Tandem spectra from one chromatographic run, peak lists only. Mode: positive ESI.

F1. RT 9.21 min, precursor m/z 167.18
-----
79.13: 12
81.15: 8
85.04: 100
93.16: 11
103.07: 22
107.19: 18
121.22: 11
123.20: 8
125.18: 11
126.11: 10
139.25: 15
149.24: 7
167.24: 7
167.27: 29
-----

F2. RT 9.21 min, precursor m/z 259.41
-----
67.12: 12
91.14: 13
107.19: 31
121.22: 36
125.22: 31
131.22: 57
139.25: 25
149.24: 52
153.24: 58
167.27: 47
181.30: 21
195.29: 100
213.32: 74
227.35: 19
-----

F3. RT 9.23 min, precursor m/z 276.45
-----
91.14: 6
107.19: 13
121.22: 16
125.22: 10
131.22: 28
133.23: 8
139.25: 12
149.24: 30
153.24: 31
167.27: 28
181.30: 18
195.29: 100
213.32: 45
227.35: 71
-----

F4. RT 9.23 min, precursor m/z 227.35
-----
55.07: 20
67.12: 19
81.15: 18
91.14: 26
107.19: 36
121.22: 47
125.22: 69
131.22: 67
139.25: 35
149.24: 51
153.24: 75
167.27: 80
195.29: 100
213.32: 29
-----

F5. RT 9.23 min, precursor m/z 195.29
-----
55.07: 31
79.13: 28
91.14: 28
93.16: 26
107.19: 39
121.22: 38
125.18: 52
125.22: 37
131.22: 94
149.24: 51
153.24: 35
167.27: 100
195.29: 67
195.33: 21
-----

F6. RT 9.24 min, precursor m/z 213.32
-----
57.13: 30
93.16: 23
107.19: 21
116.22: 19
121.22: 17
125.22: 33
131.22: 31
135.21: 17
149.24: 20
153.24: 49
167.27: 37
172.34: 100
195.30: 38
213.32: 15
-----

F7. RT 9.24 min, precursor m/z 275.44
-----
107.19: 20
121.22: 19
131.22: 38
149.24: 32
153.24: 39
167.27: 32
181.30: 20
195.30: 100
213.32: 62
215.32: 25
227.35: 68
257.41: 21
275.40: 23
275.44: 27
-----

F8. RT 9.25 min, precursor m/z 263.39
-----
107.19: 36
133.23: 28
147.23: 29
157.26: 31
157.28: 96
161.26: 28
175.29: 32
189.28: 43
203.31: 86
203.34: 30
231.33: 31
245.40: 98
263.39: 72
263.42: 100
-----

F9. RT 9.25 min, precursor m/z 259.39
-----
81.15: 14
107.19: 31
121.22: 31
125.22: 28
131.22: 51
139.25: 23
149.24: 47
153.24: 52
167.27: 41
177.27: 18
181.30: 20
195.29: 100
213.32: 51
227.35: 17
-----

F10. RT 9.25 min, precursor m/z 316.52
-----
95.14: 92
95.18: 13
151.22: 17
155.26: 14
189.31: 46
191.30: 23
203.34: 13
207.34: 14
213.34: 12
223.35: 13
231.37: 81
249.40: 100
267.42: 17
281.45: 42
-----

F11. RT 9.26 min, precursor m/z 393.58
-----
299.46: 20
315.47: 26
333.46: 18
333.50: 20
345.47: 19
345.51: 100
359.50: 24
359.54: 29
361.52: 19
375.55: 18
377.53: 35
377.57: 54
393.54: 47
393.58: 41
-----

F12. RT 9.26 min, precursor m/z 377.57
-----
123.20: 19
165.22: 31
207.27: 20
257.37: 18
285.43: 19
299.46: 24
317.45: 22
343.49: 20
345.51: 100
346.52: 21
359.54: 19
361.52: 27
377.53: 60
377.57: 47
-----

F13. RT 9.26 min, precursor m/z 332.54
-----
111.15: 6
149.21: 6
151.26: 8
159.27: 11
169.27: 7
187.30: 23
205.33: 41
215.32: 14
233.35: 100
234.35: 10
251.38: 33
265.41: 63
266.41: 8
297.46: 7
-----

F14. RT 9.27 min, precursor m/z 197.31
-----
55.07: 8
57.13: 8
67.12: 13
81.15: 21
83.13: 8
95.14: 10
105.17: 7
109.17: 9
109.21: 14
133.23: 10
137.23: 7
151.26: 17
169.29: 100
197.31: 12
-----

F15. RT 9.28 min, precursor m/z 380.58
-----
229.35: 28
243.38: 34
271.40: 29
285.43: 43
289.43: 32
303.42: 28
303.46: 48
313.45: 32
317.49: 43
331.45: 29
331.48: 57
345.51: 75
349.51: 36
363.54: 100
-----

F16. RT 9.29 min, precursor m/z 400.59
-----
173.54: 35
245.36: 50
273.38: 48
291.41: 56
305.44: 65
319.43: 42
323.47: 48
333.46: 59
333.50: 31
351.49: 100
351.53: 32
365.52: 66
365.56: 41
383.55: 54
-----

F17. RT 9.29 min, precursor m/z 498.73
-----
373.53: 61
391.53: 59
405.59: 67
423.59: 50
433.58: 62
433.62: 93
434.62: 51
451.61: 79
451.64: 94
452.61: 60
452.65: 49
465.64: 62
465.67: 100
466.68: 58
-----

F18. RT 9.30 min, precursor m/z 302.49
-----
111.15: 8
119.20: 4
135.25: 7
151.23: 9
157.26: 5
171.29: 11
189.31: 16
199.31: 7
207.34: 37
217.34: 24
225.37: 6
235.37: 47
253.39: 100
254.40: 6
-----

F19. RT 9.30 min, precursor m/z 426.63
-----
101.16: 66
271.40: 34
299.42: 28
317.45: 42
331.48: 70
345.51: 42
349.51: 47
359.50: 61
363.54: 42
373.53: 27
377.50: 27
377.53: 100
391.56: 78
409.59: 83
-----

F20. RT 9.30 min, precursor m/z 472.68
-----
303.42: 39
317.45: 47
345.48: 56
363.50: 45
377.53: 58
391.53: 41
405.56: 73
405.59: 49
423.58: 100
423.62: 51
424.59: 40
437.61: 62
437.65: 54
455.64: 46
-----

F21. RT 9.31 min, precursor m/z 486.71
-----
317.45: 35
331.48: 36
359.50: 59
373.53: 35
377.53: 43
387.53: 47
391.56: 51
405.56: 41
419.59: 80
419.62: 37
437.58: 41
437.61: 100
451.64: 85
469.67: 51
-----

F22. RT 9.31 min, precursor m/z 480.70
-----
371.52: 27
385.55: 32
403.57: 37
413.57: 25
417.60: 27
431.60: 52
431.63: 28
445.63: 49
445.66: 61
462.74: 59
463.66: 66
463.69: 48
480.70: 27
480.77: 100
-----

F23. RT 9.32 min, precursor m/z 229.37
-----
67.12: 13
81.15: 8
91.14: 25
93.16: 7
105.17: 14
107.19: 11
109.21: 22
119.20: 8
133.23: 95
143.23: 8
151.26: 46
161.26: 30
179.28: 25
215.34: 100
-----

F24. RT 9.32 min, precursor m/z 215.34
-----
67.12: 19
81.15: 13
91.14: 29
93.16: 7
105.17: 19
107.19: 16
109.21: 33
133.23: 100
143.23: 7
151.26: 52
161.26: 24
179.28: 10
197.31: 21
215.34: 67
-----

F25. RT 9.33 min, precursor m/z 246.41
-----
67.12: 4
91.14: 7
105.17: 4
107.19: 5
109.21: 9
133.23: 46
151.26: 24
161.26: 13
179.28: 15
197.31: 5
211.34: 4
215.34: 100
229.37: 11
-----

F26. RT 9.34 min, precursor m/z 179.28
-----
67.12: 23
79.13: 16
81.15: 13
91.14: 61
93.16: 10
95.14: 16
105.17: 44
117.19: 14
119.20: 34
133.23: 100
143.23: 29
151.26: 22
161.26: 92
179.28: 83
-----

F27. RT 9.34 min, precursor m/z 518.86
-----
173.54: 3
451.61: 1
469.64: 2
482.80: 4
483.71: 1
483.81: 2
487.68: 1
500.83: 21
501.71: 3
501.75: 1
501.84: 10
518.72: 2
518.76: 2
518.86: 100
-----

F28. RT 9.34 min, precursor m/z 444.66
-----
173.54: 28
234.34: 100
317.45: 44
331.48: 33
335.48: 37
345.48: 42
349.51: 45
363.50: 32
367.54: 39
377.53: 67
395.52: 34
395.56: 75
409.59: 59
427.61: 56
-----

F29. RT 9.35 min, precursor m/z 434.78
-----
75.12: 15
85.11: 4
106.19: 5
155.22: 3
270.55: 6
288.58: 100
289.58: 14
339.50: 4
357.52: 4
385.55: 4
399.58: 4
403.57: 5
417.60: 9
434.78: 85
-----

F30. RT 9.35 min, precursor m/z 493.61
-----
85.15: 16
89.13: 18
91.14: 9
93.16: 15
105.17: 11
117.19: 10
119.20: 10
131.22: 12
133.20: 19
143.23: 10
211.36: 9
493.62: 100
493.66: 10
493.69: 15
-----

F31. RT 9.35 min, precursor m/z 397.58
-----
235.40: 39
259.39: 40
303.46: 67
319.47: 39
321.45: 41
331.48: 79
335.52: 100
337.52: 62
349.47: 57
349.51: 57
363.50: 40
363.54: 78
381.53: 58
381.57: 59
-----

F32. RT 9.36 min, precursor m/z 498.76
-----
115.19: 42
117.21: 46
371.52: 37
389.55: 36
403.58: 46
417.57: 36
431.60: 68
449.59: 39
449.63: 100
450.63: 34
463.66: 75
463.69: 52
464.66: 35
481.68: 56
-----

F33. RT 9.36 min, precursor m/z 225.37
-----
81.15: 18
93.16: 10
95.18: 28
105.17: 11
109.21: 11
123.20: 10
125.18: 10
147.26: 17
149.24: 17
165.29: 23
183.32: 14
193.31: 14
197.35: 13
225.37: 100
-----

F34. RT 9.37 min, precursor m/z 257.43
-----
81.15: 9
95.18: 18
107.19: 6
109.21: 7
119.20: 6
121.22: 6
147.26: 13
165.29: 9
183.32: 10
193.31: 6
197.35: 11
207.34: 6
221.37: 6
225.37: 100
-----

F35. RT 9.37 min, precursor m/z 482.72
-----
357.49: 41
375.52: 44
389.55: 52
403.54: 38
407.57: 42
417.57: 65
417.60: 70
431.63: 43
435.60: 100
435.63: 60
449.63: 69
449.66: 75
467.65: 62
467.69: 47
-----

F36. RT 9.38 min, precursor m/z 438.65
-----
311.44: 30
329.46: 37
343.49: 53
361.52: 50
371.52: 45
371.55: 30
375.55: 39
389.55: 75
403.57: 80
403.61: 32
407.57: 33
421.60: 100
421.64: 33
438.65: 36
-----

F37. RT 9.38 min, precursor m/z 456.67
-----
331.45: 43
331.48: 54
345.51: 43
349.51: 50
363.54: 48
377.53: 42
381.53: 44
391.53: 46
391.56: 85
409.55: 91
409.59: 80
423.58: 45
423.62: 100
441.65: 47
-----

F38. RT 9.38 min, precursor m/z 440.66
-----
285.43: 35
313.45: 42
331.48: 38
345.51: 70
363.50: 39
363.54: 40
373.53: 66
387.56: 35
391.53: 52
391.56: 100
405.56: 38
405.59: 97
423.59: 53
423.62: 99
-----

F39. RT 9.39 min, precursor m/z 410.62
-----
201.31: 36
301.44: 48
315.47: 48
333.46: 50
333.50: 45
343.49: 57
347.49: 38
347.53: 34
361.49: 48
361.52: 78
375.55: 74
393.54: 67
393.58: 100
410.59: 46
-----

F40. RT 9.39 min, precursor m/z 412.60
-----
257.37: 38
285.39: 45
289.43: 39
303.42: 62
317.45: 77
335.48: 57
345.48: 57
345.51: 42
363.50: 100
363.54: 52
377.53: 72
377.57: 54
395.56: 84
395.60: 40
-----

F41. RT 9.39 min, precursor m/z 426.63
-----
101.16: 100
271.40: 30
299.42: 38
313.45: 26
317.45: 34
331.48: 56
335.48: 28
345.47: 25
349.51: 42
359.50: 55
363.54: 37
377.53: 87
391.56: 83
409.59: 79
-----

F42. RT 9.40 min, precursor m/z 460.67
-----
173.54: 69
291.41: 44
333.46: 56
351.49: 69
361.49: 59
379.51: 78
393.54: 69
393.58: 45
411.57: 100
425.60: 60
429.62: 43
443.64: 62
460.66: 63
460.69: 42
-----

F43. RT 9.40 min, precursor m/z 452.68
-----
343.49: 37
357.52: 50
375.52: 31
375.55: 37
385.55: 43
389.58: 35
403.54: 37
403.57: 81
417.60: 79
417.64: 36
435.60: 31
435.63: 100
452.64: 31
452.68: 38
-----

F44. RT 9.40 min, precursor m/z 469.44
-----
168.17: 1
169.18: 9
173.55: 1
174.24: 20
175.25: 5
186.20: 2
211.38: 1
301.27: 1
327.28: 2
342.41: 1
434.62: 1
434.66: 1
452.65: 1
469.44: 100
-----

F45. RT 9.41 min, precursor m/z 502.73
-----
357.52: 51
375.52: 44
393.54: 50
403.54: 45
403.57: 46
421.57: 58
435.60: 76
435.63: 65
453.63: 100
453.66: 53
467.66: 93
467.69: 45
485.69: 51
502.71: 56
-----

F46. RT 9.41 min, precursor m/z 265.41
-----
81.15: 18
125.18: 23
145.24: 8
149.21: 69
159.27: 11
163.27: 7
173.54: 8
187.30: 21
191.30: 17
205.33: 77
215.32: 23
233.35: 100
251.38: 10
265.41: 46
-----

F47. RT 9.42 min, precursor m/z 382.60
-----
245.36: 24
273.38: 22
287.41: 27
287.45: 21
301.48: 30
305.44: 39
319.51: 27
333.46: 32
333.50: 25
347.49: 30
347.53: 100
348.53: 23
365.52: 43
365.56: 79
-----

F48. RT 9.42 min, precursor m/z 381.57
-----
243.38: 20
301.48: 22
303.46: 19
305.44: 28
319.47: 17
319.51: 28
333.46: 21
333.50: 20
347.49: 26
347.53: 100
365.52: 43
365.56: 90
381.53: 17
381.57: 24
-----

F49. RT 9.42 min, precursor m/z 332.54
-----
81.15: 5
125.18: 5
149.21: 15
169.27: 6
187.30: 9
191.30: 4
205.33: 36
215.32: 7
233.35: 67
234.35: 8
251.38: 19
265.41: 100
266.41: 11
297.46: 7
-----

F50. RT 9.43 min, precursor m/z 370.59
-----
163.27: 29
169.25: 67
181.30: 100
219.32: 27
233.35: 29
257.41: 30
261.37: 37
279.40: 33
293.43: 40
321.45: 41
335.48: 28
335.52: 52
353.51: 32
353.55: 64
-----

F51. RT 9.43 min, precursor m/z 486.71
-----
173.54: 47
359.50: 45
377.53: 46
387.53: 42
391.56: 47
405.56: 43
419.59: 74
419.62: 37
437.58: 38
437.61: 100
438.62: 34
451.64: 82
451.68: 50
469.67: 57
-----

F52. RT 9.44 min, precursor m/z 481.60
-----
79.13: 12
107.19: 13
111.19: 14
119.20: 16
387.56: 13
415.59: 14
433.58: 18
433.62: 21
447.64: 29
465.64: 20
465.67: 28
481.60: 100
481.65: 16
481.68: 27
-----

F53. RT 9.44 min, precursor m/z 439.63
-----
285.43: 37
313.45: 49
327.48: 37
345.51: 67
361.52: 46
373.53: 70
390.55: 36
391.53: 62
391.56: 100
405.59: 93
422.61: 38
423.58: 54
423.62: 93
439.63: 48
-----

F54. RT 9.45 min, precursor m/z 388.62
-----
163.24: 31
195.29: 20
243.38: 18
247.38: 20
261.41: 19
271.40: 23
279.40: 21
289.43: 100
293.43: 19
303.46: 43
311.46: 20
321.45: 21
321.49: 68
339.48: 37
-----

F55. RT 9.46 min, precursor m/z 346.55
-----
61.07: 11
110.17: 29
128.20: 19
158.22: 26
176.25: 100
194.28: 74
237.38: 8
251.41: 17
261.41: 42
279.44: 15
293.47: 29
298.50: 40
328.52: 21
346.55: 64
-----

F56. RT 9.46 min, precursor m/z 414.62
-----
245.36: 38
259.39: 33
287.41: 50
305.44: 48
319.47: 61
333.46: 37
337.50: 48
347.49: 80
351.53: 34
365.48: 33
365.52: 100
379.55: 75
397.58: 61
414.69: 62
-----

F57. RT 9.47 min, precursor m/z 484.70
-----
357.49: 43
357.52: 37
375.52: 43
389.55: 50
403.54: 39
417.57: 41
417.60: 74
431.63: 38
435.60: 77
435.63: 76
449.63: 54
449.66: 100
467.65: 60
467.69: 60
-----

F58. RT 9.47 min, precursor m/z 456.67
-----
331.45: 40
331.48: 39
349.47: 53
363.54: 59
381.53: 42
391.53: 58
391.56: 82
409.55: 100
409.59: 87
410.56: 42
423.58: 49
423.62: 85
441.61: 41
441.65: 52
-----

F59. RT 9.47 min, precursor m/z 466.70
-----
339.50: 41
371.55: 47
385.51: 32
389.54: 34
399.58: 64
403.58: 33
417.57: 49
417.60: 81
431.60: 47
431.63: 100
431.67: 38
449.63: 70
449.66: 81
466.67: 39
-----

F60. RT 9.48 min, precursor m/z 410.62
-----
145.23: 37
301.44: 43
315.47: 51
319.47: 38
333.46: 34
333.50: 47
343.49: 54
347.49: 35
347.53: 40
361.49: 51
361.52: 74
375.55: 83
393.54: 49
393.58: 100
-----

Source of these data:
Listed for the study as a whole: Synechococcus, environmental samples
Instrument: Orbitrap ID-X
Material: marine dissolved organic matter
Extract: PPL solid-phase extraction
Method: Orbitrap ID-X, positive mode, MS2
Study: DOM Interlab-LCMS 2021 - lab13
Accession: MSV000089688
